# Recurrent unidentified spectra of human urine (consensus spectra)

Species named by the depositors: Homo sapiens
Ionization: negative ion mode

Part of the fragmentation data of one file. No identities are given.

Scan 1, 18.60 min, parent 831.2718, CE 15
- vs (50-100%): 433.1119
- m (4-15%): 257.0799

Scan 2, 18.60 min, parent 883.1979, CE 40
- vs (50-100%): 387.0742
- s (15-50%): 291.0553,505.1524
- m (4-15%): 231.1004,257.0797,333.0659,345.0659,355.0480,385.0587,463.1441,503.1370,531.1318
- w (0-4%): 85.0293,113.0242,265.0009,289.0401,289.0761,293.0710,319.0870,329.0689,331.0482,341.0694,347.0452,359.0810,361.0949,369.0638,399.0745,437.1651

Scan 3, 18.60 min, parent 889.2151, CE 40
- vs (50-100%): 231.1004,257.0797
- w (0-4%): 113.0241,189.0922,191.1077,229.0847,236.9520,245.1158,275.0903,393.0918

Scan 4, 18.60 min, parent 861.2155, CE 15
- vs (50-100%): 405.1769,449.0820,685.1821
- s (15-50%): 467.0869,509.1497,625.1082
- m (4-15%): 175.0243,273.0534,333.0658,411.1295,433.1121
- w (0-4%): 113.0239,345.0653,347.0449

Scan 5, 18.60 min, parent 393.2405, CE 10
- vs (50-100%): 393.2396
- w (0-4%): 113.0240,175.0246,217.0480,324.8828,324.9563,325.0930

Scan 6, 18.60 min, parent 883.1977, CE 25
- vs (50-100%): 531.1315
- m (4-15%): 113.0242,175.0247,257.0797,385.0584,433.1121,505.1524
- w (0-4%): 191.1080,193.0354,355.0485,387.0745,399.0369,409.0597,429.0477,449.0774,470.0489,471.0457

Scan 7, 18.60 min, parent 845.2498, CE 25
- vs (50-100%): 257.0790,433.1112
- m (4-15%): 113.0235
- w (0-4%): 133.0133,175.0240,193.0346,231.0996,258.0819,411.1288,434.1137

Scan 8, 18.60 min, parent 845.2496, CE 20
- vs (50-100%): 433.1111
- s (15-50%): 257.0789
- w (0-4%): 113.0234,175.0239,411.1287,434.1140

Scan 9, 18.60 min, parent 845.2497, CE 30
- vs (50-100%): 257.0789
- s (15-50%): 433.1111
- m (4-15%): 231.0995
- w (0-4%): 113.0235,133.0133,175.0239,258.0821

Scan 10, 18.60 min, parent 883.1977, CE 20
- vs (50-100%): 531.1317
- m (4-15%): 113.0243,175.0247,257.0797,385.0587,411.1297,433.1119,707.1633
- w (0-4%): 191.1075,193.0351,355.0485,399.0363,409.0580,427.1587,429.0485,469.0489,470.0499,471.0448,471.1131,471.1855

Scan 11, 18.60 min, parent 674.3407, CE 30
- vs (50-100%): 587.3442
- s (15-50%): 113.0228,570.3175,588.3474,613.3230,630.3496
- m (4-15%): 75.0071,85.0275,175.0229,464.2643,571.3204,614.3250,631.3528
- w (0-4%): 71.0118,129.0173,345.1536,462.2480,465.2677

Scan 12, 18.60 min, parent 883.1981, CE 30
- vs (50-100%): 505.1524,531.1315
- s (15-50%): 257.0797,387.0741
- m (4-15%): 113.0243,355.0480,385.0584
- w (0-4%): 85.0293,175.0246,191.1078,193.0353,231.1002,291.0553,333.0664,345.0658,347.0455,383.0787,409.0584,433.1127,449.0768,503.1366

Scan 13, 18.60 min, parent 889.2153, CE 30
- vs (50-100%): 257.0797
- m (4-15%): 231.1003,433.1119
- w (0-4%): 537.1486

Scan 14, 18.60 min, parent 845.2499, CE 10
- vs (50-100%): 433.1113
- m (4-15%): 411.1294
- w (0-4%): 434.1147

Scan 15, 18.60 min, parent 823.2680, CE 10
- vs (50-100%): 411.1294
- m (4-15%): 175.0242
- w (0-4%): 113.0237,412.1323,433.1117

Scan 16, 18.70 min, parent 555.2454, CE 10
- vs (50-100%): 555.2445

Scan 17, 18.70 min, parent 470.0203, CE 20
- vs (50-100%): 470.0198
- s (15-50%): 434.0430
- m (4-15%): 403.1136,435.0493
- w (0-4%): 113.0233,175.0239,193.0345,293.1369,299.8888,345.1551,399.0740

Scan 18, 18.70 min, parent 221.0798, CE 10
- vs (50-100%): 221.0797
- w (0-4%): 177.0919,177.1284,177.9129,195.1002,202.9133

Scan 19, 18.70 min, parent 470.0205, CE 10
- vs (50-100%): 470.0201
- m (4-15%): 403.1139,434.0433,435.0498
- w (0-4%): 175.0237

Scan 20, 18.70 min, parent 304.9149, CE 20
- vs (50-100%): 174.9560
- m (4-15%): 146.9611
- w (0-4%): 248.9243,261.1118,276.9192,304.9142

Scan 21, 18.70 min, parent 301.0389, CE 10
- vs (50-100%): 301.0387
- w (0-4%): 221.0817

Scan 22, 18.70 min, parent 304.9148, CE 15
- vs (50-100%): 174.9560
- s (15-50%): 304.9142
- w (0-4%): 146.9610,276.9193

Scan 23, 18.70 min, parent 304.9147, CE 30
- vs (50-100%): 146.9611,174.9560
- w (0-4%): 113.0241,118.9660,248.9243,261.1114

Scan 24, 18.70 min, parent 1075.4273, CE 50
- vs (50-100%): 140.9846,383.1005
- s (15-50%): 142.9639,168.9796,170.9589
- m (4-15%): 114.9690,116.9845,155.0003,184.9746,186.9902,194.9952,196.9745,198.9540,202.9488,202.9852,263.0065,289.0222,318.9964,384.1039,457.1010
- w (0-4%): 75.0063,113.0219,128.9846,170.9952,172.9745,182.9953,267.0894,269.1050

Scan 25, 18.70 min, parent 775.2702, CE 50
- vs (50-100%): 140.9852,383.1011
- s (15-50%): 142.9645,168.9802,170.9595
- m (4-15%): 71.0119,75.0069,85.0277,113.0226,114.9695,155.0009,184.9752,186.9907,194.9957,198.9543,202.9494,202.9855,263.0072,289.0225,318.9970,384.1043,457.1013
- w (0-4%): 72.9910,116.9849,156.9799,182.9956,196.9750,345.1542

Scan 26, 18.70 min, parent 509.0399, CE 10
- vs (50-100%): 509.0392
- w (0-4%): 116.9275,304.9134,372.9010,440.8879

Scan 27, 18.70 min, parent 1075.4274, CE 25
- vs (50-100%): 729.2638
- s (15-50%): 730.2669
- m (4-15%): 345.1538,383.1007
- w (0-4%): 457.1010,591.1593

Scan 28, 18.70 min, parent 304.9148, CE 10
- vs (50-100%): 174.9561,304.9142
- w (0-4%): 113.0242,276.9192

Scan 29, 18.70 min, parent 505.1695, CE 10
- vs (50-100%): 505.1689
- w (0-4%): 137.0236,345.1551,470.0213

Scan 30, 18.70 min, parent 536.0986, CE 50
- vs (50-100%): 137.0231,191.9503,208.9531
- s (15-50%): 93.0332,192.9585,219.9453,225.9560,249.9560,250.9639,262.9639
- m (4-15%): 85.0281,113.0231,138.0264,158.9372,164.9630,168.9581,197.9609,199.9765,205.9660,209.9603,221.9609,234.9689,241.0523,246.9688,264.9431,267.0680,277.9510,297.0420

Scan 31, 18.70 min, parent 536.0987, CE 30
- vs (50-100%): 536.0980
- s (15-50%): 137.0231
- m (4-15%): 113.0231,208.9531,219.9453,221.9609,249.9560,262.9639,337.0735,360.0657,365.9671,398.0654,399.0736
- w (0-4%): 175.0234,186.9321,191.9503,225.9559,250.9630,264.9431,265.9509,267.0677,277.9509,282.0547,297.0421,311.0577,361.0693,441.0122,474.0972

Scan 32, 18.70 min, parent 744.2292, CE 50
- vs (50-100%): 186.9317,241.0516,267.0673,337.0730,399.0732
- s (15-50%): 71.0119,75.0068,85.0275,113.0224,114.9468,140.9625,141.9339,158.9367,168.9575,171.9446,184.9524,188.9474,199.9395,282.0544,295.0622,311.0571,401.0891,417.0837
- m (4-15%): 156.9575,185.9606,212.9475,225.0566,227.9345

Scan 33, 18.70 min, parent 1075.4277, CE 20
- vs (50-100%): 729.2637
- s (15-50%): 730.2672
- w (0-4%): 345.1536

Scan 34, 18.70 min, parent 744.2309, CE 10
- vs (50-100%): 744.2295
- w (0-4%): 345.1546,397.1498,399.1278

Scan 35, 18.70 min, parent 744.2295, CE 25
- vs (50-100%): 399.0733,574.0978,744.2289
- s (15-50%): 345.1540,458.0868
- m (4-15%): 113.0224,337.0729,397.0781,398.0636,416.0762,575.1012
- w (0-4%): 175.0227,186.9318,227.9343,282.0546,311.0572,346.1573,400.0795,403.9671,417.0823,459.0898,471.0946,473.0732,474.0815,484.1020,486.0814,500.0970,568.1960

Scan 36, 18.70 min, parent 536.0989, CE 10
- vs (50-100%): 536.0983
- w (0-4%): 137.0231,397.1497

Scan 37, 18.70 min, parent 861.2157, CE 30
- vs (50-100%): 333.0659,509.1497
- s (15-50%): 345.0658,347.0451,449.0769
- m (4-15%): 113.0242,257.0798,273.0537,291.0553,319.0503,343.0867,361.0607,387.0766,389.0558,431.0664,439.1805,465.1600
- w (0-4%): 289.0760,317.0711,347.0813,357.0660,359.0816,373.0611,375.0766,401.0557,405.1771,407.0659,467.0874

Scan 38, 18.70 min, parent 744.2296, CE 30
- vs (50-100%): 399.0733
- s (15-50%): 337.0730,345.1542,458.0867,574.0979,744.2290
- m (4-15%): 113.0226,227.9347,267.0674,282.0547,311.0573,398.0643,400.0789,403.9668,416.0762,459.0900,471.0942,473.0741,486.0819,500.0970,575.1009
- w (0-4%): 186.9316,397.0784,417.0817,430.0921,484.1019,512.0976,568.1963

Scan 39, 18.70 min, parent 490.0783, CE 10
- vs (50-100%): 490.0777
- w (0-4%): 113.0234,126.9042,175.0241,400.0817,444.0719,445.0786,446.0880

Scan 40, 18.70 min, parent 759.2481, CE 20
- vs (50-100%): 413.0841
- s (15-50%): 113.0226,175.0231,391.1022
- m (4-15%): 345.1541,367.1364,414.0875,543.1681,759.2473
- w (0-4%): 85.0274,95.0117,131.0329,133.0122,171.0794,215.0695,353.0630,385.0895,392.1056,481.1673,501.1577

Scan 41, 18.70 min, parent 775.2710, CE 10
- vs (50-100%): 729.2648
- s (15-50%): 730.2681
- m (4-15%): 345.1548,429.2120,775.2727
- w (0-4%): 427.1575,428.1613,429.1366,429.1757

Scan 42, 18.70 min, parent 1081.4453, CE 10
- vs (50-100%): 345.1546,713.2995
- s (15-50%): 1081.4436
- m (4-15%): 346.1578,714.3021,735.2344

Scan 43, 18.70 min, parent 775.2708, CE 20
- vs (50-100%): 729.2644
- s (15-50%): 429.1072,730.2679
- m (4-15%): 345.1545,429.2111
- w (0-4%): 113.0225,175.0227,346.1579,405.1116,406.1144,407.0799,407.1312,427.1573,428.1599,429.1742,430.0552,430.1104,574.0992

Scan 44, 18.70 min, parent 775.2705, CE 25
- vs (50-100%): 729.2643
- s (15-50%): 345.1544,429.1070,730.2679
- m (4-15%): 113.0228,383.1014,429.2117,591.1607
- w (0-4%): 175.0232,346.1580,367.1365,384.1063,399.0744,405.1103,406.1139,407.0790,427.1585,428.1608,429.1756,430.1108,457.1019,559.1337,574.0977

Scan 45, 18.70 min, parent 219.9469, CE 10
- vs (50-100%): 219.9468
- w (0-4%): 129.8669,175.9568

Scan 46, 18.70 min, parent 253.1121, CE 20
- vs (50-100%): 253.1118
- m (4-15%): 96.9600
- w (0-4%): 127.0512,191.1442,209.1184,209.1547,224.0618,235.1343

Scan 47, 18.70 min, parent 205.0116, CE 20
- vs (50-100%): 137.0239
- m (4-15%): 93.0341,125.8727,138.0272
- w (0-4%): 147.0319,161.0599,162.0553,176.9710,177.0039,177.9720,178.9796,195.9827

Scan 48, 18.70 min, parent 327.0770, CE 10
- vs (50-100%): 327.0763
- w (0-4%): 190.9284,269.1509

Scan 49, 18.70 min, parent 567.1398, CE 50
- vs (50-100%): 192.9808,218.9964
- s (15-50%): 93.0333,113.0230,137.0231,140.9857,221.0785,234.9912,246.9915,248.9709
- m (4-15%): 59.0122,71.0122,72.9915,75.0071,85.0277,152.9158,168.9803,170.9595,193.0167,193.9836,220.9753,221.0115,233.9832,249.0069,262.9860,383.1017
- w (0-4%): 87.0071,142.9647

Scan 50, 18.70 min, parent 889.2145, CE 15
- vs (50-100%): 433.1119
- m (4-15%): 257.0797
- w (0-4%): 537.1493

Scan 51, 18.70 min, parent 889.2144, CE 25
- vs (50-100%): 257.0797
- s (15-50%): 433.1119
- w (0-4%): 231.1003,394.9733,537.1483
